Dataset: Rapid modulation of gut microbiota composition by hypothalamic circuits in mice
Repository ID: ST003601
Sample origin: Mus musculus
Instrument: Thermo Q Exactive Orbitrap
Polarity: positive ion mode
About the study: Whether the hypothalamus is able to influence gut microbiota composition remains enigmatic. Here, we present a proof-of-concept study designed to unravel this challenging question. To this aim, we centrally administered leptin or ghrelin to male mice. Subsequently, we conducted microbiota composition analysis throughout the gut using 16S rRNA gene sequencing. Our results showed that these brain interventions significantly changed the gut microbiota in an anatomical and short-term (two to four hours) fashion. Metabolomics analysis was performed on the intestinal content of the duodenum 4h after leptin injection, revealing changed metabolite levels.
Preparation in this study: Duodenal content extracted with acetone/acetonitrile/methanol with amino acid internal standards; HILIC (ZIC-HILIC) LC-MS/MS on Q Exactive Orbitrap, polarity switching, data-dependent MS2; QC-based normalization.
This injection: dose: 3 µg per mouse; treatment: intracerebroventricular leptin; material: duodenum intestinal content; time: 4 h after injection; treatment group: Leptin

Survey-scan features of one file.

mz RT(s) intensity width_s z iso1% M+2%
342.2997 271 8.3e4 26 - - -
190.1336 271 5.1e4 23 - - -
197.0918 271 4.6e4 16 - - -
74.0975 271 4.2e4 26 - - -
83.0508 271 4.0e4 95 - - -
89.0426 271 3.3e4 88 - - -
100.0756 274 1.2e6 68 - - -
274.0806 274 5.3e5 13 - - -
154.0720 274 5.1e5 20 - - -
72.0808 274 4.3e5 32 - - -
885.5705 274 4.3e5 16 1 49 17
60.0446 274 4.1e5 36 - - -
159.0277 274 3.9e5 16 - - -
119.0351 274 3.0e5 13 - - -
160.1695 274 2.2e5 23 - - -
136.0377 274 1.7e5 13 - - -
883.5544 274 1.7e5 13 1 47 -
160.0616 274 1.1e5 13 - - -
361.1707 274 9.9e4 20 - - -
290.1341 274 8.2e4 23 - - -
135.0663 274 7.3e4 13 - - -
182.1035 274 7.1e4 13 - - -
239.1487 274 6.7e4 23 - - -
347.1343 274 5.8e4 20 - - -
324.2893 274 4.7e4 39 - - -
195.0876 274 3.7e4 33 - - -
97.0396 274 3.6e4 39 - - -
83.0482 274 3.3e4 101 - - -
87.0552 274 2.9e4 59 - - -
766.5590 277 7.4e5 23 1 47 -
652.3375 277 6.7e5 20 1 38 12
84.0574 277 6.1e5 82 - - -
650.3217 277 4.4e5 20 1 54 -
480.3538 277 4.4e5 16 - - -
174.1276 277 2.0e5 137 - - -
430.3674 277 1.5e5 29 1 39 -
250.1043 277 1.5e5 16 - - -
175.0015 277 1.4e5 16 - - -
671.2181 277 1.2e5 16 - - -
115.1229 277 1.2e5 16 - - -
300.2892 277 8.6e4 36 - - -
267.1719 277 6.6e4 82 - - -
115.0632 277 6.2e4 43 - - -
158.0964 277 5.7e4 82 - - -
89.0708 277 5.3e4 39 - - -
238.1435 277 4.9e4 29 - - -
310.1393 277 4.8e4 20 - - -
209.1382 277 3.4e4 95 - - -
117.0658 277 2.8e4 30 - - -
61.0399 280 1.3e6 46 - - -
74.0964 280 1.2e6 124 - - -
151.0613 280 1.1e6 117 - - -
182.1539 280 7.0e5 20 1 15 -
108.0681 280 6.1e5 98 - - -
137.0880 280 4.3e5 20 - - -
387.2234 280 4.0e5 23 - - -
272.0999 280 3.2e5 13 - - -
150.1274 280 2.8e5 20 - - -
137.0010 280 2.2e5 16 - - -
150.0583 280 1.6e5 65 - - -
79.9898 280 1.5e5 49 - - -
552.2076 280 1.2e5 16 - - -
183.0915 280 1.1e5 23 - - -
401.2391 280 1.0e5 36 - - -
476.2166 280 8.7e4 16 - - -
428.3520 280 7.1e4 23 - - -
117.0738 280 6.6e4 46 - - -
749.5303 280 5.6e4 23 - - -
276.1008 280 5.0e4 20 - - -
577.5178 280 4.9e4 26 - - -
445.2288 280 4.8e4 23 - - -
397.2439 280 4.7e4 13 - - -
486.2914 280 4.5e4 23 - - -
725.4183 280 4.5e4 13 - - -
458.3622 280 4.3e4 26 - - -
292.0958 280 4.2e4 20 - - -
118.0862 284 8.5e5 78 - - -
446.3988 284 4.0e5 20 1 31 -
331.0953 284 1.7e5 23 - - -
138.1278 284 1.2e5 30 - - -
567.3500 284 1.1e5 20 - - -
173.1073 284 8.8e4 17 - - -
155.0814 284 6.4e4 39 - - -
81.0643 284 5.3e4 127 - - -
432.2084 284 4.1e4 23 - - -
222.1851 284 3.5e4 17 - - -
177.1385 284 3.3e4 27 - - -
267.0972 287 1.8e5 13 - - -
369.2130 287 1.5e5 20 - - -
130.0612 287 7.3e4 27 - - -
150.0774 287 6.3e4 17 - - -
95.0572 287 4.6e4 26 - - -
151.1230 287 4.4e4 13 - - -
122.0845 287 4.3e4 40 - - -
168.1230 287 4.1e4 72 - - -
176.1135 287 3.8e4 30 - - -
81.0488 287 3.1e4 27 - - -
496.2722 287 2.8e4 23 - - -
132.1019 290 1.6e6 82 - - -
130.0499 290 1.5e6 20 1 5 -
100.0756 290 1.3e6 30 - - -
160.1331 290 6.2e5 17 - - -
172.0603 290 4.8e5 17 1 8 -
88.0757 290 4.0e5 66 - - -
98.0600 290 3.0e5 157 - - -
150.0384 290 2.7e5 56 - - -
129.0658 290 2.0e5 26 - - -
171.0763 290 1.8e5 17 - - -
131.1623 290 1.6e5 56 - - -
340.1249 290 1.6e5 17 - - -
141.1134 290 1.5e5 36 - - -
503.2461 290 1.4e5 17 1 29 -
84.0443 290 1.2e5 59 - - -
211.0688 290 1.1e5 13 - - -
259.2013 290 1.1e5 17 - - -
520.2724 290 1.0e5 17 - - -
147.0764 290 1.0e5 20 - - -
334.1606 290 8.9e4 17 - - -
131.0161 290 8.4e4 33 - - -
179.0636 290 7.7e4 131 - - -
302.1708 290 7.3e4 17 - - -
526.2645 290 7.0e4 13 - - -
727.3803 290 6.6e4 17 - - -
593.3296 290 6.6e4 17 - - -
143.0814 290 6.5e4 30 - - -
150.0550 290 5.9e4 43 - - -
389.1819 290 5.8e4 13 - - -
147.9835 290 5.7e4 23 - - -
199.1441 290 5.6e4 23 - - -
742.5368 290 5.3e4 20 - - -
492.2122 290 5.2e4 13 - - -
543.3136 290 5.1e4 17 - - -
139.0865 290 4.9e4 53 - - -
105.9534 290 4.8e4 30 - - -
148.0365 290 4.5e4 23 - - -
270.1698 290 4.2e4 13 - - -
184.0603 290 4.2e4 20 - - -
182.0812 290 4.1e4 30 - - -
142.0862 290 3.9e4 23 - - -
419.2134 290 3.9e4 17 - - -
529.2946 290 3.7e4 26 - - -
153.0658 290 3.6e4 20 - - -
190.0840 290 3.6e4 13 - - -
420.3313 290 3.1e4 17 - - -
176.1181 290 2.9e4 23 - - -
744.5524 290 2.9e4 13 - - -
220.1001 294 1.4e6 20 1 9 4
206.0845 294 1.3e6 23 1 9 4
358.3310 294 6.0e5 43 1 25 -
104.1069 294 3.1e5 52 - - -
168.0654 294 2.2e5 30 - - -
120.0807 294 1.7e5 26 - - -
247.1286 294 1.7e5 13 - - -
432.3831 294 1.6e5 20 - - -
498.3243 294 1.6e5 30 1 33 -
409.2441 294 1.5e5 17 - - -
371.2286 294 1.1e5 20 - - -
470.2604 294 1.0e5 39 1 34 -
224.1072 294 9.8e4 20 - - -
390.3210 294 9.3e4 23 - - -
484.2760 294 8.9e4 17 - - -
240.1956 294 8.4e4 20 - - -
106.0525 294 8.4e4 43 - - -
229.1181 294 8.1e4 17 - - -
334.2373 294 7.8e4 17 - - -
210.0915 294 7.7e4 27 - - -
274.1393 294 7.6e4 20 - - -
291.1005 294 6.8e4 20 - - -
258.1446 294 6.4e4 40 - - -
428.2498 294 5.8e4 20 - - -
430.2291 294 5.1e4 13 - - -
444.2448 294 4.9e4 33 - - -
132.0768 294 4.8e4 20 - - -
170.0810 294 4.2e4 17 - - -
149.0422 294 4.0e4 26 - - -
405.1972 294 3.6e4 23 - - -
76.0758 294 3.6e4 82 - - -
112.0757 294 3.5e4 52 - - -
654.3809 294 3.1e4 17 - - -
423.2599 294 2.9e4 17 - - -
180.1018 297 6.9e5 20 1 10 -
512.4673 300 3.1e5 13 - - -
333.2167 300 1.7e5 20 - - -
124.0757 300 1.0e5 52 - - -
156.1383 300 9.0e4 27 - - -
174.1852 300 8.3e4 13 - - -
136.1120 300 6.9e4 72 - - -
208.0636 300 6.6e4 13 - - -
581.3282 300 4.9e4 13 - - -
121.0648 300 4.1e4 20 - - -
192.1382 300 3.8e4 26 - - -
194.1539 304 4.3e5 16 - - -
293.1128 304 3.0e5 13 1 11 -
514.2830 304 2.9e5 43 1 33 -
205.0970 304 1.3e5 13 - - -
456.2445 304 8.1e4 20 - - -
466.3162 304 7.7e4 13 - - -
558.2214 304 4.4e4 16 - - -
156.1018 304 3.8e4 52 - - -
208.1696 304 3.0e4 23 - - -
456.4048 307 7.7e5 13 - - -
214.1800 307 3.7e5 16 - - -
138.0913 307 3.6e5 30 1 10 -
166.1226 307 3.5e5 16 - - -
245.0765 307 3.3e5 16 - - -
113.0345 307 2.4e5 16 - - -
474.3576 307 2.3e5 13 - - -
777.3948 307 1.5e5 13 - - -
236.1642 307 1.4e5 33 - - -
541.1962 307 7.9e4 23 - - -
446.3259 310 1.5e6 13 1 27 -
450.3576 310 1.4e6 13 1 30 -
414.3212 310 5.8e5 10 - - -
118.0861 310 5.5e5 13 - - -
685.3580 310 4.4e5 16 1 27 -
83.0810 310 2.6e5 20 - - -
180.1382 310 2.1e5 20 - - -
139.0614 310 2.1e5 16 - - -
146.1539 310 2.0e5 16 - - -
668.3312 310 1.9e5 20 - - -
440.3726 310 1.8e5 13 - - -
154.0376 310 1.7e5 16 - - -
110.0349 310 1.2e5 13 - - -
257.1130 310 1.2e5 23 - - -
190.1072 310 1.1e5 13 - - -
243.1700 310 1.1e5 13 - - -
300.3258 310 5.6e4 20 - - -
588.3733 310 5.0e4 16 - - -
68.0496 310 4.2e4 196 - - -
144.1383 310 3.5e4 16 - - -
108.0807 310 3.3e4 59 - - -
414.3573 313 1.2e6 13 1 24 -
84.0573 313 7.4e5 16 - - -
412.3415 313 4.6e5 16 - - -
286.3100 313 4.6e5 20 1 15 -
67.0418 313 3.5e5 65 - - -
185.1072 313 1.6e5 13 - - -
147.0949 313 6.1e4 13 - - -
95.0850 313 3.2e4 91 - - -
332.3305 313 2.8e4 42 - - -
85.0274 317 7.5e5 16 - - -
410.2895 317 7.3e5 13 - - -
420.3101 317 7.1e5 13 - - -
100.0839 317 2.6e5 13 - - -
85.0257 317 2.6e5 16 - - -
64.0160 317 2.3e5 26 - - -
60.0810 317 2.2e5 42 - - -
434.2031 317 1.7e5 20 - - -
210.1234 317 1.6e5 16 - - -
410.3265 317 1.0e5 13 - - -
412.3057 317 1.0e5 13 - - -
69.0680 317 7.4e4 16 - - -
164.1069 317 5.0e4 20 - - -
780.2984 317 4.8e4 23 - - -
166.0805 317 4.5e4 115 - - -
199.1805 317 4.0e4 66 - - -
251.1849 317 3.6e4 56 - - -
73.0760 317 3.5e4 95 - - -
130.1590 320 1.4e6 42 - - -
392.2790 320 1.2e6 13 1 28 -
137.0457 320 1.1e6 23 - - -
196.1695 320 4.8e5 16 1 15 -
60.0446 320 3.9e5 36 - - -
384.3113 320 3.0e5 16 - - -
83.0804 320 2.8e5 23 - - -
83.0396 320 2.6e5 29 - - -
277.1541 320 1.5e5 13 - - -
127.0866 320 1.1e5 36 - - -
663.3337 320 1.1e5 39 1 35 -
69.0692 320 8.5e4 16 - - -
284.2944 320 8.0e4 10 - - -
60.0793 320 7.6e4 16 - - -
239.1176 320 7.0e4 10 - - -
272.2945 320 6.8e4 26 - - -
112.0869 320 5.3e4 32 - - -
135.0790 320 4.9e4 46 - - -
282.2788 320 4.3e4 82 - - -
324.2893 320 4.1e4 26 - - -
163.1227 320 3.7e4 36 - - -
226.1647 320 3.7e4 108 - - -
210.1488 320 3.3e4 29 - - -
165.1022 320 3.1e4 79 - - -
470.3469 323 8.9e5 13 - - -
124.1120 323 3.8e5 13 - - -
85.0276 323 3.3e5 16 - - -
384.2736 323 1.6e5 16 - - -
156.0588 323 7.4e4 16 - - -
357.2128 323 7.4e4 36 - - -
294.2271 323 7.1e4 49 - - -
67.0292 323 6.4e4 72 - - -
278.1417 323 6.0e4 13 - - -
151.0964 323 5.8e4 59 - - -
264.1261 323 5.1e4 23 - - -
175.0712 323 5.0e4 13 - - -
121.0647 323 3.0e4 75 - - -
200.1643 327 8.3e5 26 1 11 -
356.2790 327 7.8e5 13 1 23 -
366.2634 327 7.6e5 16 1 20 -
358.2947 327 7.4e5 13 1 18 -
180.1017 327 6.2e5 13 - - -
444.3317 327 4.6e5 13 - - -
170.1174 327 3.0e5 42 1 10 -
354.2633 327 1.1e5 16 - - -
343.1974 327 4.5e4 16 - - -
125.1073 327 4.0e4 19 - - -
240.1955 330 2.6e5 13 - - -
442.3159 330 2.3e5 16 1 27 -
328.2477 330 1.1e5 26 1 16 -
570.3242 330 9.4e4 16 - - -
470.2602 330 6.3e4 16 - - -
438.3208 333 4.6e5 16 1 27 -
382.2581 333 3.3e5 16 1 24 -
245.1856 333 3.0e5 13 - - -
72.0808 333 2.8e5 19 - - -
83.0404 333 2.3e5 19 - - -
154.1225 333 2.1e5 13 - - -
102.1277 333 1.4e5 23 - - -
142.0863 333 1.4e5 13 - - -
159.1238 333 9.1e4 16 - - -
299.2323 333 8.6e4 16 - - -
92.0022 333 7.8e4 23 - - -
229.1544 333 7.3e4 19 - - -
188.1280 333 4.5e4 13 - - -
430.3159 333 4.3e4 16 - - -
111.0917 333 3.3e4 72 - - -
148.0967 333 3.1e4 69 - - -
114.0913 336 3.3e5 49 - - -
414.2844 336 2.8e5 19 1 20 -
146.1114 336 2.7e5 10 - - -
87.0440 336 2.7e5 10 - - -
340.2477 336 1.7e5 26 - - -
472.2767 336 9.6e4 16 - - -
330.2633 336 7.5e4 29 1 23 -
82.0526 336 7.3e4 39 - - -
333.1218 336 5.0e4 16 - - -
95.0634 336 4.4e4 23 - - -
256.1904 336 4.4e4 13 - - -
162.1025 336 4.0e4 13 - - -
150.0912 339 4.3e5 13 - - -
147.1147 339 1.7e5 10 - - -
533.3580 339 1.7e5 32 1 34 -
416.3002 339 9.1e4 19 - - -
515.3516 339 5.8e4 23 1 42 -
498.3242 343 9.5e5 19 1 30 -
139.1117 343 9.5e4 16 - - -
158.1175 343 9.1e4 13 - - -
271.0920 343 8.7e4 13 - - -
196.1331 343 3.9e4 13 - - -
533.6530 343 3.1e4 26 - - -
141.0657 343 3.0e4 23 - - -
102.1276 346 1.4e6 10 1 6 -
316.2477 346 1.1e6 16 1 16 -
498.2880 346 8.3e5 39 1 33 5
258.2059 346 3.4e5 13 - - -
536.3242 346 2.8e5 39 1 18 -
462.2666 346 1.2e5 36 1 28 -
86.0962 346 9.4e4 196 - - -
150.0582 346 8.3e4 52 - - -
133.3295 346 7.7e4 36 - - -
842.6254 346 7.6e4 13 - - -
436.3055 346 5.9e4 19 - - -
277.1575 346 5.0e4 13 - - -
387.2229 346 4.8e4 20 - - -
520.3319 346 3.3e4 78 - - -
644.3987 346 2.9e4 13 - - -
480.2769 349 1.1e6 39 1 26 4
492.1858 349 5.7e5 13 1 31 -
190.0497 349 2.8e5 16 - - -
410.1043 349 2.5e5 16 - - -
206.0480 349 1.4e5 29 - - -
130.1225 349 1.3e5 13 - - -
228.1591 349 6.4e4 16 - - -
126.0207 349 3.7e4 39 - - -
123.0916 349 3.3e4 29 - - -
97.0634 349 2.8e4 46 - - -
174.1487 352 3.8e5 13 - - -
593.3326 352 3.0e5 10 1 37 -
176.1280 352 2.6e5 13 - - -
264.1590 352 1.7e5 13 - - -
116.1068 352 1.4e5 10 - - -
114.1276 352 6.7e4 20 - - -
193.1335 352 5.1e4 20 - - -
206.1174 352 2.8e4 20 - - -
156.1382 356 3.3e5 20 - - -
519.3095 356 2.3e5 16 - - -
231.1701 356 6.3e4 13 - - -
771.3791 356 3.4e4 16 - - -
496.2720 359 5.9e5 13 1 32 -
128.1066 359 5.4e5 13 - - -
548.3358 359 4.9e5 13 1 27 -
74.0965 359 4.5e5 29 - - -
412.3054 359 1.9e5 29 - - -
478.2612 359 9.0e4 13 - - -
133.0775 359 2.9e4 23 - - -
529.2939 362 1.2e6 13 1 27 -
314.2320 362 6.5e5 29 1 23 -
67.0418 362 3.2e5 20 - - -
512.2673 362 1.4e5 16 - - -
161.0920 362 2.9e4 23 - - -
132.1018 365 1.3e6 16 - - -
